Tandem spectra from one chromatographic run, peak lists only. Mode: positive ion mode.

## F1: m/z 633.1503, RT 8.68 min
MAJOR at m/z 633.150.
MINOR at m/z 357.065, 223.061, 356.071, 299.060, 355.066, 225.039, 358.062, 283.043, 373.098.

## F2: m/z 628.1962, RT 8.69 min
MAJOR at m/z 355.068, 223.062, 285.009, 356.069, 299.060, 281.049, 266.996.
MINOR at m/z 225.044, 357.069, 224.064.

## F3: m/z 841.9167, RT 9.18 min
MAJOR at m/z 841.915.
MINOR at m/z 342.770, 337.111, 186.121.

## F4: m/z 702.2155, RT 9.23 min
MAJOR at m/z 355.070, 223.061, 356.070, 359.025, 299.059, 429.089, 341.020, 285.010, 281.048, 371.100.

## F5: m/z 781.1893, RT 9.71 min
MAJOR at m/z 781.190.
MINOR at m/z 357.066, 356.071, 355.067, 299.060, 223.058, 343.012, 281.050, 267.000, 371.097.

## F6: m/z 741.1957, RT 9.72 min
MAJOR at m/z 281.050, 299.060, 359.026, 147.064, 341.018, 149.043, 300.062, 355.067, 221.083, 239.094.

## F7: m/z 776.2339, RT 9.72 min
MAJOR at m/z 355.069, 356.068, 371.099, 299.060, 223.062, 359.025, 429.087, 281.049.
MINOR at m/z 357.065, 285.010.

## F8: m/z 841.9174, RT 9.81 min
MAJOR at m/z 841.914.
MINOR at m/z 337.102, 583.402, 175.128, 338.101, 117.090, 525.342.

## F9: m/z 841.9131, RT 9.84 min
MAJOR at m/z 841.918.
MINOR at m/z 337.108, 409.765, 583.386, 190.900.

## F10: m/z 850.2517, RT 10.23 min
MAJOR at m/z 355.069, 356.070, 371.100, 223.062, 429.088, 359.028, 299.060, 357.066.
MINOR at m/z 281.049, 341.017.

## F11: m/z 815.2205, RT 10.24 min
MAJOR at m/z 355.069, 239.092, 299.060, 356.070, 281.049, 359.028, 221.085, 149.043, 341.019, 266.997.

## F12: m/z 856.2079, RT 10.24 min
MAJOR at m/z 856.208, 357.067, 356.069, 355.068.
MINOR at m/z 358.064, 361.025, 300.058, 359.030, 431.085, 223.059.

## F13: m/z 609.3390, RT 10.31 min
MAJOR at m/z 609.341, 607.328.
MINOR at m/z 355.071, 223.060, 115.960, 356.074.

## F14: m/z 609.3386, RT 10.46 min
MAJOR at m/z 609.342, 607.321.
MINOR at m/z 355.070, 115.962, 117.956.

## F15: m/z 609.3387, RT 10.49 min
MAJOR at m/z 609.341, 607.322.
MINOR at m/z 355.068.

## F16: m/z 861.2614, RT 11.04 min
MAJOR at m/z 861.264.
MINOR at m/z 467.306, 496.326, 641.432, 380.249.

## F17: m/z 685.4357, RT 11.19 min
MAJOR at m/z 685.435.
MINOR at m/z 129.985.

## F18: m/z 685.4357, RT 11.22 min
MAJOR at m/z 685.435.

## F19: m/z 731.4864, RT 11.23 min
MAJOR at m/z 687.443, 686.443, 688.454.
MINOR at m/z 69.045, 80.946, 607.397.

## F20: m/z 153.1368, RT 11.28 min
MAJOR at m/z 153.136.
MINOR at m/z 96.079, 98.080, 126.108.

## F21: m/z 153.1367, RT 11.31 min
MAJOR at m/z 153.136.
MINOR at m/z 96.079, 111.089.

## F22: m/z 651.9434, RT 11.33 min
MAJOR at m/z 651.946.
MINOR at m/z 337.106, 338.102, 365.132, 184.887, 132.987, 90.974, 496.331, 82.943.

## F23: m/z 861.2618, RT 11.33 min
MAJOR at m/z 861.262.
MINOR at m/z 216.920, 467.314, 226.949, 496.337, 365.136, 699.974, 355.063, 612.405.

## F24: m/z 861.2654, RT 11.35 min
MAJOR at m/z 861.262.
MINOR at m/z 554.374, 641.432, 175.130, 563.376, 216.921, 525.848, 355.074, 583.395, 438.795.

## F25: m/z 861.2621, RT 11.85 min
MAJOR at m/z 861.263.
MINOR at m/z 216.921, 226.954, 352.897, 420.898, 438.800.

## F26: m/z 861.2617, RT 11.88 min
MAJOR at m/z 861.264.
MINOR at m/z 226.951, 216.920, 175.038, 90.974, 265.959, 554.871, 158.962.

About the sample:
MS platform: maXis
Study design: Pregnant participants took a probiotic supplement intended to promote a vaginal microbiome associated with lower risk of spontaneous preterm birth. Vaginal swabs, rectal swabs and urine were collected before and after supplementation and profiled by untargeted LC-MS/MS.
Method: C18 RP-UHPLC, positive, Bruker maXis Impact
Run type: blank
Dataset: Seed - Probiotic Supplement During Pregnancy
